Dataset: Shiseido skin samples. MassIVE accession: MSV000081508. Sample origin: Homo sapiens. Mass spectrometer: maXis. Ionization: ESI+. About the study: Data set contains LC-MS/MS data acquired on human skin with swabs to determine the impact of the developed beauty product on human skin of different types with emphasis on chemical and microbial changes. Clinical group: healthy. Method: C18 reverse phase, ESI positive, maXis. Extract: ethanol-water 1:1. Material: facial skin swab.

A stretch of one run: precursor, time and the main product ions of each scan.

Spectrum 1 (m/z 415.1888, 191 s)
big peaks: [277.0928,314.8561,368.8867,392.1851,392.6840]
mid-size peaks: [103.0733,133.0878,193.0626,205.0335,224.8964,225.0670,233.0712,251.0777,303.1159,332.8526,348.1632,370.1753,393.1877,396.8833,399.3576,400.8148,407.2119]

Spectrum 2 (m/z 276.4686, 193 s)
big peaks: [152.0710,174.0706,196.0826,200.9333,212.9159,215.8849,218.1023,227.1055,230.9290,231.0821,233.0702,233.9049,234.0827,234.9524,240.1148,242.9139,251.0801,257.9631,260.0896,261.1099,266.9455,271.1374]

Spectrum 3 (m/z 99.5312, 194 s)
big peaks: [88.0233,90.4970,90.5270,91.0266,99.5345]
mid-size peaks: [79.5766]

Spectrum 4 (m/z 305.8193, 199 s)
big peaks: [189.0921,196.1370,207.1078,218.1537,233.1326,240.1756,249.1789,251.1463,262.1946,277.1693,284.2114,303.1891]
mid-size peaks: [139.0893,161.1048,174.1189,193.1141,219.1400,241.1780,271.2005,293.2115,293.7251,295.1813]

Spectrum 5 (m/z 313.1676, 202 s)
big peaks: [102.0936,174.1183,189.0910,189.8104,196.1328,233.1302,251.1452,272.9533,276.9813,277.1673,285.2186,294.9947]
mid-size peaks: [117.0743,133.1076,133.1241,161.1074,207.1038,251.9207,271.7029,293.9827,304.9865,309.0001]

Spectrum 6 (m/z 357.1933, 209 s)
big peaks: [89.0604,133.0865,152.0588,174.0714,177.1105,196.0842,207.0550,233.0690,249.1161,251.0793,262.1277,271.1319,277.0952]
mid-size peaks: [189.0442,190.0957,193.0665,218.0970,221.1396,240.1131,284.1412,293.1390,321.1271]

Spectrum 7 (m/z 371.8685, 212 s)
big peaks: [89.0610,133.0865,177.1111,283.1751]
mid-size peaks: [90.0642,102.0672,107.0707,111.0747,124.0785,134.0889,146.0928,164.1056,174.0725,189.0411,195.1223,207.0527,218.1004,221.1408,233.0717,251.0836,277.0956,327.2007]

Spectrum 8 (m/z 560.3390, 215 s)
big peaks: [89.0598,133.0860,177.1123,221.1391]
mid-size peaks: [87.0421,131.0736,134.0918,178.1134,199.1266,219.1223,239.1469,243.1545,251.0822,265.1622,283.1747,327.1974,353.2163,441.8593,513.1597,529.3169,547.3275,557.2921]

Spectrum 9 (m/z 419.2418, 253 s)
big peaks: [103.0752,419.2456]
mid-size peaks: [103.0942,117.0913,133.0861,147.1010,155.0931,177.1099,231.1378,233.0689,240.1454,276.8528,306.9326,337.8256,342.8901,381.3622,388.8702,409.3619,416.2431,416.7352,417.1789,417.2631]

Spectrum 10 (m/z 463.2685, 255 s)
big peaks: [463.2673]
mid-size peaks: [89.0624,103.0764,117.0907,133.0860,177.1098,392.8271,428.8590,446.3237,460.2633,460.7566,461.2725]
small peaks: [144.0768,146.0925,173.0974,207.0536,332.8561,349.1828,350.8753,403.2316,446.8575,461.7661]

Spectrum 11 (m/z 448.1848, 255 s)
big peaks: [103.0761,117.0907,133.0839,177.1141,445.7608,448.1907]
mid-size peaks: [115.0817,207.0562,233.0741,234.9359,251.1054,252.8708,254.9124,277.0980,332.8650,367.0190,368.8876,394.8137,406.8423,430.8486,443.8763,444.3474]

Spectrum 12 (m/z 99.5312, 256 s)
big peaks: [88.0234]
mid-size peaks: [77.9455,79.0171,90.0224,97.0309]

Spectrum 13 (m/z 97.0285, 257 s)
big peaks: [97.0087]
mid-size peaks: [97.0293]
small peaks: [97.3952]

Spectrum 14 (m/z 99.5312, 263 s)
big peaks: [79.0178,88.0233,97.0288]
mid-size peaks: [80.9918,82.0209,87.0038]

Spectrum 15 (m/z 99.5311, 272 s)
big peaks: [79.0193,88.0226,97.0297]
mid-size peaks: [98.0267]

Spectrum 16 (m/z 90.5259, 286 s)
big peaks: [79.0166,88.0247,90.5259]

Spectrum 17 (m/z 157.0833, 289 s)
big peaks: [157.0833]
mid-size peaks: [95.0807,115.9674,133.9789,138.9897,142.9905]
small peaks: [102.9733,108.0694,124.9731,136.9655,155.1331]

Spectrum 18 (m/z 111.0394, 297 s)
big peaks: [74.9775,88.0231]
mid-size peaks: [79.0170,100.0938]
small peaks: [100.0248]

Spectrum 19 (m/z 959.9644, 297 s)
big peaks: [959.9672]
mid-size peaks: [159.1196,261.1050,335.1549,365.0751,458.8393,480.7733,595.6985,601.9701,672.7137,678.3908,719.3766,747.7952,760.6968,795.5690,825.9778,847.9786,886.6392,887.6924,908.7365,956.0186,958.0283]

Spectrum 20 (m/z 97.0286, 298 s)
big peaks: [80.9926]

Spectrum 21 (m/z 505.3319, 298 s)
big peaks: [505.3353]
mid-size peaks: [103.0742,133.0866,147.1026,503.3033,503.7990,503.8231]
small peaks: [87.0854,117.0944,177.1140,183.1043,239.1411,389.2284,395.9850,405.7955,421.7128,445.8367,453.1821,456.8560,458.2939,461.9777,486.9643]

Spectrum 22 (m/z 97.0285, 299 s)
big peaks: [97.0086]

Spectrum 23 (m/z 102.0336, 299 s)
big peaks: [79.0185,84.9617,88.0222,97.0261,100.0318]
mid-size peaks: [91.9765]
small peaks: [97.0976]

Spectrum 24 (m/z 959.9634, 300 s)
big peaks: [959.9672]
mid-size peaks: [214.1029,369.2056,454.7497,524.2706,671.0435,704.8297,744.9752,805.6199,824.7437,826.6336,837.3444,883.6923,899.6552,901.2825,907.9366,909.7123,915.4167,957.5846,957.9718]
small peaks: [625.7515,801.2222]

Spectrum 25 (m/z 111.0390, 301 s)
big peaks: [79.0179,83.9815,88.0234,91.0269,96.0085,97.0272,99.0098,100.0362,111.0393]

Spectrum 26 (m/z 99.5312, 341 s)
big peaks: [88.0233,97.0282]
mid-size peaks: [79.0189,90.0228,91.9751]

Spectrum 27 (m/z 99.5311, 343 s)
big peaks: [88.0234,97.0291]
mid-size peaks: [79.0181,91.0285]

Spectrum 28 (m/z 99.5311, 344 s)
big peaks: [88.0241,97.0270]
mid-size peaks: [79.0133,80.9930,88.0956]

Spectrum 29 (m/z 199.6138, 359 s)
big peaks: [107.0849,111.0807,131.0030,149.0112,167.0215,179.1030,188.1047,197.1133]
mid-size peaks: [97.1036,107.0227,112.9898,121.1012,131.0631,141.1241,149.1078,154.0704,170.0941,179.2329,182.9771,185.0476,189.1025,192.1843]

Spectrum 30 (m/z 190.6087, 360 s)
big peaks: [112.9919,131.0022,149.0133,167.0222,173.0975,185.0341,188.1107]
mid-size peaks: [135.1144,141.1247,171.9608,172.0771,172.8468,173.0633,187.0289]
small peaks: [171.8459]

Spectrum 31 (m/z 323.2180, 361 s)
big peaks: [277.0929,323.2203]
mid-size peaks: [223.8547,237.1346,249.0630,321.1657]
small peaks: [149.0932,189.0354,251.8373,292.8268,294.0574,304.9280,307.8907,308.1524,314.1565]

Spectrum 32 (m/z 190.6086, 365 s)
big peaks: [97.1038,131.0004,149.0138,167.0251,179.1043,181.1054,188.1030]
mid-size peaks: [95.0828,98.9732,100.9885,107.0864,111.0858,116.9848,135.1191,136.1218,137.1246,151.0523,153.0053,163.0284,167.9402,185.0374,186.1087]

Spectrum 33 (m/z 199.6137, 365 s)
big peaks: [131.0054,167.0193,179.1043,188.1060]
mid-size peaks: [97.0629,110.1025,112.9906,119.0009,121.1043,135.1176,149.0145,149.1303,154.1210,173.1076]

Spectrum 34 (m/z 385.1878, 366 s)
big peaks: [265.1451,283.1584,301.1751,339.1898,385.1902]
mid-size peaks: [151.0272,161.0627,212.0194,255.0819,271.8420,284.1639,302.1785,332.8542,342.2024,355.0249,357.1889,359.9886,361.2300,363.0217,366.8783,371.2370,383.2729]

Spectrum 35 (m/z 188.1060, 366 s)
big peaks: [134.9391,143.9911,152.9551,170.9599,172.9648,186.1046,188.1036]
mid-size peaks: [132.8977,150.0086]

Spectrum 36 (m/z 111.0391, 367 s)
big peaks: [79.0195,88.0240,97.0292,99.0133]
mid-size peaks: [97.9540,98.9582,100.0303,111.0398]

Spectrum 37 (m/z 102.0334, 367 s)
big peaks: [79.0184,88.0238]
mid-size peaks: [84.9611,87.0981,97.0340]

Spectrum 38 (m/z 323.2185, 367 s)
big peaks: [99.1194,209.9090,212.2051,251.0746,278.0961,297.8944,298.1983,301.1683,301.9089,321.2410,323.2210]
mid-size peaks: [122.0992,225.0661,233.0662,249.1854,267.1616,275.8762,277.1044,277.1857,287.2000,295.1026,303.1505]

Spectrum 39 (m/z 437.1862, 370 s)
big peaks: [375.2508,376.2458,419.1842,437.1891]
mid-size peaks: [174.0694,177.1133,205.9238,216.1257,243.1674,287.1838,305.1935,313.2025,319.8922,332.2240,349.2333,355.1987,365.1533,373.2260,383.8615,388.0085,397.8866,418.3541]

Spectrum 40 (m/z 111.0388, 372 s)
big peaks: [79.0199,87.0033,88.0237,91.0277,97.0281]
mid-size peaks: [90.8928,99.0119,109.0342,111.0362]
small peaks: [91.9138,99.9912]

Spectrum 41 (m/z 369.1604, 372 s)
big peaks: [190.9516,369.1636]
mid-size peaks: [136.9199,156.9239,172.9426,207.0610,208.9626,221.1456,226.8982,231.0998,253.8710,277.0945,277.8621,280.9225,305.2366,321.1272,330.8792,341.8614,351.1554,367.2042,367.2463,367.2845]

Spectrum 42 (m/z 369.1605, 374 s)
big peaks: [190.9487,369.1658]
mid-size peaks: [154.9299,193.9476,208.9680,225.0616,252.1598,257.1512,262.9024,268.9233,271.0857,287.1966,290.9025,301.1482,314.8208,319.1111,321.8570,348.1567,349.8553,351.1501,367.2830,367.3120]

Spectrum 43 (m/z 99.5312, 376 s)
big peaks: [88.0229,97.0289]
mid-size peaks: [79.0181,92.0926]

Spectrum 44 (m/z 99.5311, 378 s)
big peaks: [79.0196,88.0230,97.0291]
mid-size peaks: [80.9949,85.8811,87.9899]

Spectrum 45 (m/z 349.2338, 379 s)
big peaks: [349.2331]
mid-size peaks: [338.8924]
small peaks: [150.0383,190.9535,241.1985,271.9271,279.2240,281.8964,285.1929,288.8804,298.8970,304.2623,304.8872,305.1018,306.8732,320.9019,331.1857,333.2688,339.1949]

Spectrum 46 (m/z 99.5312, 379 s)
big peaks: [79.0180,88.0225,97.0298]
mid-size peaks: [81.0159,87.0036]

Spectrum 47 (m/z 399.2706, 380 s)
big peaks: [297.1767,315.1849,399.2708]
mid-size peaks: [279.1625,298.1813,310.9131,316.1867,353.1938,354.2080,371.2080]
small peaks: [91.0549,239.9899,240.1090,248.8767,260.1131,280.1679,283.1534,283.9012,337.2612,338.2018,352.8902,373.2191]

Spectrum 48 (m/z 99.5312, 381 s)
big peaks: [79.0167,88.0258,96.0117,97.0292]

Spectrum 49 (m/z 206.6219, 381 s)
big peaks: [135.1184,165.1510,166.9491,186.1096,195.1129]
mid-size peaks: [111.0765,136.1190,149.1366,167.0247,170.9626]

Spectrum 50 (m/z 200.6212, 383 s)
big peaks: [95.0846,109.1031,162.1034,167.0222,179.1717,189.1201,192.0769]

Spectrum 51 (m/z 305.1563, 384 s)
big peaks: [211.2069,285.2453,305.1575]
mid-size peaks: [81.0696,123.1209,183.1188,212.2113,229.2226,254.9005,256.0815,286.2390,303.1847]
small peaks: [117.0865,133.0134,139.1418,211.2443,211.2617,230.2236,239.9049,243.1459,286.2831,289.1411]

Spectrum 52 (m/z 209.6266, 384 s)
big peaks: [95.0897,149.0125,149.1311,167.0204,178.1174,198.1220]
mid-size peaks: [81.0631,96.0876,97.1037,109.1004,123.1208,131.0010,133.0323,150.0982,184.0230,185.0325,185.0502,189.1126,189.2329,191.1786,198.2366,199.0632]

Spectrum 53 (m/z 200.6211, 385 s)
big peaks: [131.0006,149.0139,167.0226,198.1221]
mid-size peaks: [95.0852,97.0968,107.0468,119.0015,121.0959,123.1150,169.0178,173.0207,176.0619,185.0271,185.0455,189.1175,197.1067]
small peaks: [180.1062]

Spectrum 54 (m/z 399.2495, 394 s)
big peaks: [399.2487]
mid-size peaks: [149.1286,205.0986,233.0704,249.1185,377.2213,391.2695]
small peaks: [177.1087,210.1243,240.1165,259.0818,261.1159,272.1267,277.1007,283.8963,317.1522,317.2007,336.1973,361.8749,365.1389,377.7512,397.2402]

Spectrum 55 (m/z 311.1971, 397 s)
big peaks: [311.1980]
mid-size peaks: [233.0665]
small peaks: [81.0767,83.0904,99.1181,121.0999,124.1250,161.0643,183.0739,184.0802,184.9446,189.0395,205.0948,237.2225,243.1636,250.9377,251.0756,259.0812,277.0956,289.1931,289.6801,291.9183]

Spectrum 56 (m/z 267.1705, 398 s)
big peaks: [267.1729]
mid-size peaks: [161.0648,183.0795,207.0549,233.0699,251.0798]
small peaks: [91.0537,131.0877,139.0502,149.0086,167.1044,189.0423,209.9391,210.0697,214.9160,222.9263,226.9781,228.1311,253.0733,260.0847,265.1577,265.2162]

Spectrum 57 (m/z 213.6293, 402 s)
big peaks: [131.0039,149.0126,167.0213,185.0361,193.1155]
mid-size peaks: [98.1018,111.0779,123.1136,131.0712,135.1132,164.9890,169.1578,184.1077,189.9999,193.1627,194.1017,200.9491,202.1226,204.1501,205.1238,207.1318,211.1198]

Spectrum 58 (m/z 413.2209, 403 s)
big peaks: [293.1770,311.1885,329.1989,367.2149,413.2231]
mid-size peaks: [131.0045,181.0545,204.0835,242.1150,279.8919,283.2548,294.1857,311.3044,312.1915,321.1331,332.1437,360.2241,368.2150,377.1700,385.2249,390.0181,411.3146]

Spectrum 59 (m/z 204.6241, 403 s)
big peaks: [93.0706,131.0002,167.0220,193.1130]
mid-size peaks: [81.0674,97.9920,109.1001,121.1013,131.0289,132.0100,137.1489,139.1122,149.0262,152.0437,156.1062,168.9771,183.9566,184.1137,185.0379,193.0843,193.9408,202.2545]

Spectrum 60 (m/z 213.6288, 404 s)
big peaks: [130.9991,164.9259,167.0293,193.1160,202.1211,211.1276]
mid-size peaks: [85.0995,109.1110,119.0033,149.0047,160.9796,167.1076,178.8920,185.0363,194.0748,199.0524,202.2412]
